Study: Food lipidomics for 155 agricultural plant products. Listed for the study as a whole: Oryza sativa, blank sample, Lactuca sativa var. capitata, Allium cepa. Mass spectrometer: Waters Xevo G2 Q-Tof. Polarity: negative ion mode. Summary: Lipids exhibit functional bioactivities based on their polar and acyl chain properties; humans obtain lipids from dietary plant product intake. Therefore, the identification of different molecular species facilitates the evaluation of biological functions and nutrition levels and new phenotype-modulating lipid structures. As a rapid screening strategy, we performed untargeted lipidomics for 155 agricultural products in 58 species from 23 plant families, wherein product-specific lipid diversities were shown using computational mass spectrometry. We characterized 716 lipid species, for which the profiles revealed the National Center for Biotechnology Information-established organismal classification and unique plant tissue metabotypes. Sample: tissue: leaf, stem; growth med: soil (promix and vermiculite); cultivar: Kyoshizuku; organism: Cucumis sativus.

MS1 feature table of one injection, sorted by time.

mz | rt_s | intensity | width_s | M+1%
219.847 | 605 | 2.4e2 | 6 | -
694.451 | 605 | 6.4e2 | 5 | -
951.521 | 605 | 2.6e2 | 3 | -
110.037 | 605 | 2.2e2 | 1 | -
757.443 | 605 | 2.1e2 | 2 | -
696.476 | 605 | 2.3e2 | 8 | -
255.816 | 606 | 2.7e2 | 6 | -
124.052 | 606 | 2.6e2 | 6 | -
106.041 | 606 | 2.1e2 | 3 | -
729.428 | 606 | 1.9e2 | 2 | -
939.536 | 606 | 5.6e2 | 2 | -
672.479 | 606 | 3.1e2 | 3 | -
201.960 | 606 | 2.9e2 | 1 | -
221.842 | 606 | 2.1e2 | 2 | -
938.551 | 606 | 3.2e2 | 3 | -
136.054 | 606 | 2.7e2 | 3 | -
485.284 | 607 | 2.6e2 | 3 | -
243.900 | 607 | 2.9e2 | 3 | -
299.206 | 607 | 6.1e2 | 4 | -
760.451 | 607 | 3.1e2 | 2 | -
733.453 | 607 | 2.8e2 | 2 | -
159.980 | 607 | 1.9e2 | 2 | -
121.042 | 608 | 1.9e2 | 3 | -
937.534 | 608 | 6.0e2 | 3 | 66
939.549 | 608 | 3.0e2 | 2 | -
139.006 | 608 | 3.2e2 | 1 | -
322.717 | 608 | 3.8e2 | 4 | -
756.451 | 609 | 4.5e2 | 2 | -
320.717 | 609 | 2.8e2 | 2 | -
107.025 | 609 | 2.3e2 | 2 | -
144.884 | 609 | 3.5e2 | 3 | -
692.444 | 609 | 3.1e2 | 2 | -
754.433 | 609 | 4.3e2 | 3 | -
144.882 | 609 | 5.1e2 | 2 | -
146.969 | 610 | 2.8e2 | 2 | -
106.042 | 610 | 4.2e2 | 2 | -
148.053 | 610 | 3.6e2 | 1 | -
136.051 | 610 | 2.8e2 | 2 | -
127.051 | 610 | 1.9e2 | 2 | -
299.200 | 610 | 5.0e2 | 4 | -
